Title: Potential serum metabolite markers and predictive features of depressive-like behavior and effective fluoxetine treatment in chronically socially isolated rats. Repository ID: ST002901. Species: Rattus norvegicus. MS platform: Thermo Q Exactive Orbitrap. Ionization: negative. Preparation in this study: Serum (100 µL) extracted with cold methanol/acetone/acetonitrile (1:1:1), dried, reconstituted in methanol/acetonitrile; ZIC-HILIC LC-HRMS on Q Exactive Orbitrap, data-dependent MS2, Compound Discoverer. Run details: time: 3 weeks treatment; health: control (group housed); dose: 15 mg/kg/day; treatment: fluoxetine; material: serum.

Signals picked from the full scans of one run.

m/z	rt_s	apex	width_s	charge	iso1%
309.1739	235	1.4e4	52	-	-
249.0074	235	1.2e4	20	-	-
253.0194	235	1.0e4	33	-	-
165.9069	235	9.3e3	29	-	-
297.0613	235	8.6e3	36	-	-
265.0675	239	4.7e5	13	1	9
216.0565	239	3.2e5	65	-	-
194.0429	239	2.7e5	16	-	-
88.0410	239	2.3e5	10	-	-
131.0474	239	1.9e5	16	-	-
347.0840	239	1.4e5	16	-	-
246.0667	239	1.3e5	29	1	9
307.0842	239	4.4e4	16	-	-
372.1774	239	3.9e4	23	-	-
85.0299	239	3.4e4	20	-	-
321.1010	239	3.2e4	16	-	-
210.0262	239	2.6e4	10	-	-
305.0681	239	2.2e4	19	-	-
173.0270	239	1.8e4	29	-	-
291.0892	239	1.7e4	19	-	-
298.0777	239	1.7e4	19	-	-
286.1407	242	9.6e4	16	-	-
233.0839	242	7.2e4	13	-	-
295.0820	242	4.3e4	16	-	-
358.0778	242	3.7e4	16	-	-
233.0127	242	3.1e4	26	-	-
137.0367	242	2.9e4	23	-	-
637.3964	242	2.2e4	23	-	-
349.1362	242	1.7e4	13	-	-
186.9065	242	1.7e4	19	-	-
160.9365	242	1.2e4	26	-	-
239.9975	245	2.0e5	23	1	10
92.0351	245	1.7e5	29	-	-
89.0029	245	7.1e4	36	-	-
162.9409	245	5.0e4	23	-	-
225.0442	245	3.9e4	16	-	-
277.0557	245	3.3e4	16	-	-
273.0423	245	3.0e4	29	-	-
419.2565	245	2.6e4	16	-	-
239.0522	245	2.4e4	13	-	-
180.0129	245	2.1e4	23	-	-
312.0570	245	2.1e4	13	-	-
231.9437	245	2.0e4	23	-	-
244.0511	245	1.8e4	26	-	-
255.9924	245	1.6e4	23	-	-
203.0568	245	1.5e4	49	-	-
148.9713	245	1.2e4	23	-	-
119.0515	245	1.2e4	13	-	-
110.0009	245	1.1e4	29	-	-
191.9947	245	1.1e4	46	-	-
307.0661	245	7.3e3	16	-	-
103.0411	248	4.6e5	69	-	-
91.0043	248	3.4e5	62	1	4
220.0467	248	2.9e5	16	1	8
186.0463	248	2.9e5	46	-	-
241.8992	248	2.6e5	19	-	-
61.9866	248	2.0e5	10	-	-
62.9852	248	1.6e5	19	-	-
243.8993	248	1.1e5	16	-	-
115.9220	248	1.0e5	168	-	-
178.8813	248	1.0e5	13	-	-
161.9146	248	8.5e4	16	-	-
188.0460	248	8.5e4	42	-	-
245.0474	248	7.8e4	29	-	-
242.0343	248	7.1e4	16	-	-
260.0022	248	5.8e4	16	-	-
157.0152	248	5.6e4	19	-	-
250.0755	248	5.6e4	16	-	-
62.0012	248	5.3e4	13	-	-
240.9023	248	4.9e4	13	-	-
245.8947	248	4.7e4	16	-	-
180.8797	248	4.6e4	16	-	-
195.9066	248	4.2e4	16	-	-
103.9213	248	4.0e4	19	-	-
160.0413	248	3.9e4	33	-	-
231.0683	248	3.2e4	36	-	-
181.9961	248	3.0e4	16	-	-
261.0785	248	2.9e4	52	-	-
275.0575	248	2.7e4	33	1	26
240.9792	248	2.7e4	13	-	-
366.0675	248	2.6e4	16	-	-
283.0421	248	2.4e4	20	-	-
408.1511	248	1.9e4	26	-	-
886.5538	248	1.9e4	39	-	-
94.0055	248	1.7e4	39	-	-
176.0031	248	1.6e4	16	-	-
333.0634	248	1.4e4	16	-	-
116.9222	248	1.4e4	39	-	-
226.0572	248	1.4e4	36	-	-
121.0056	248	1.3e4	39	-	-
468.2083	248	1.1e4	20	-	-
259.0627	248	1.1e4	26	-	-
144.0313	248	1.0e4	20	-	-
230.0721	248	1.0e4	23	-	-
303.0529	248	9.3e3	29	-	-
165.0206	248	8.2e3	36	-	-
159.0312	248	7.5e3	23	-	-
124.9853	251	2.2e5	10	-	-
346.0778	251	1.9e5	16	-	-
283.0822	251	1.8e5	23	1	17
255.0182	251	8.6e4	13	-	-
306.1014	251	3.8e4	36	-	-
89.0334	251	3.5e4	20	-	-
222.9922	251	2.7e4	13	-	-
375.0865	251	2.6e4	13	-	-
343.9693	251	2.6e4	16	-	-
291.0180	251	2.2e4	13	-	-
215.0679	251	2.0e4	13	-	-
275.0162	251	1.5e4	23	-	-
461.0965	251	1.4e4	23	-	-
318.0636	251	1.2e4	26	-	-
130.0239	251	1.1e4	33	-	-
153.0316	251	8.7e3	20	-	-
272.0455	251	7.3e3	23	-	-
179.0358	255	2.3e5	17	1	9
241.9768	255	1.6e5	13	-	-
583.2669	255	7.1e4	26	1	33
314.0815	255	5.3e4	20	1	17
758.2895	255	5.1e4	13	-	-
609.3638	255	4.0e4	20	1	34
435.0753	255	2.1e4	16	-	-
173.9874	255	1.7e4	13	-	-
195.0339	255	1.7e4	39	-	-
182.9976	255	1.2e4	13	-	-
162.0207	255	1.1e4	23	-	-
129.9769	255	9.2e3	36	-	-
135.0465	258	2.1e5	20	1	8
198.0415	258	2.1e4	13	-	-
138.0314	258	1.9e4	20	-	-
172.0625	258	1.6e4	23	-	-
351.0554	258	1.2e4	26	-	-
145.0782	261	2.2e5	16	1	9
512.2682	261	1.8e5	17	1	30
185.0230	261	9.9e4	13	-	-
251.0861	261	8.4e4	16	-	-
303.0720	261	7.3e4	23	1	13
716.2786	261	4.6e4	16	1	28
166.0518	261	4.3e4	69	-	-
187.0200	261	3.4e4	13	-	-
119.9483	261	2.3e4	23	-	-
221.0126	261	2.1e4	26	-	-
249.0365	261	2.1e4	20	-	-
405.2127	261	2.0e4	23	-	-
119.0318	261	1.9e4	13	-	-
195.0603	261	1.5e4	13	-	-
92.9754	261	1.1e4	69	-	-
142.0520	265	2.9e5	23	1	7
155.0031	265	1.1e5	16	-	-
140.0114	265	7.7e4	13	-	-
231.0988	265	7.2e4	16	-	-
233.0477	265	6.7e4	46	-	-
71.0139	265	6.6e4	56	-	-
245.1142	265	5.2e4	13	-	-
218.9972	265	4.9e4	20	-	-
186.0416	265	4.2e4	23	-	-
398.1011	265	4.1e4	20	-	-
377.1452	265	3.8e4	16	-	-
733.2818	265	3.1e4	16	-	-
391.2255	265	3.0e4	20	-	-
100.0412	265	2.6e4	23	-	-
317.0697	265	2.0e4	20	-	-
215.0428	265	2.0e4	13	-	-
168.0159	265	1.8e4	129	-	-
232.0511	265	1.7e4	39	-	-
400.0978	265	1.4e4	20	-	-
263.0582	265	1.4e4	13	-	-
173.0827	265	9.8e3	26	-	-
390.0678	268	2.6e5	16	1	17
227.9976	268	1.9e5	16	-	-
92.0351	268	1.5e5	23	-	-
297.1190	268	7.9e4	16	-	-
335.1346	268	5.7e4	20	-	-
545.0604	268	5.3e4	13	-	-
287.0904	268	4.0e4	16	-	-
503.1039	268	3.6e4	13	-	-
655.1523	268	3.5e4	13	-	-
138.0319	268	2.7e4	20	-	-
451.9728	268	2.7e4	20	-	-
425.0896	268	2.5e4	13	-	-
447.1144	268	2.2e4	13	-	-
176.0572	271	1.4e5	20	-	-
711.3000	271	1.2e5	16	1	34
363.0490	271	8.9e4	16	-	-
303.0179	271	7.1e4	20	-	-
151.0410	271	7.1e4	20	-	-
677.1054	271	6.5e4	16	-	-
429.9904	271	4.8e4	13	-	-
246.0076	271	4.7e4	20	-	-
225.9855	271	4.6e4	20	-	-
365.0457	271	3.5e4	16	-	-
79.9544	271	2.5e4	26	-	-
433.0988	271	2.4e4	10	-	-
270.1093	271	1.4e4	16	-	-
496.2737	275	1.3e5	39	1	34
239.0776	275	6.8e4	16	-	-
79.9556	275	5.9e4	30	-	-
548.1442	275	3.7e4	13	-	-
581.3325	275	3.1e4	20	-	-
80.9637	275	2.2e4	26	-	-
135.0310	275	2.1e4	36	-	-
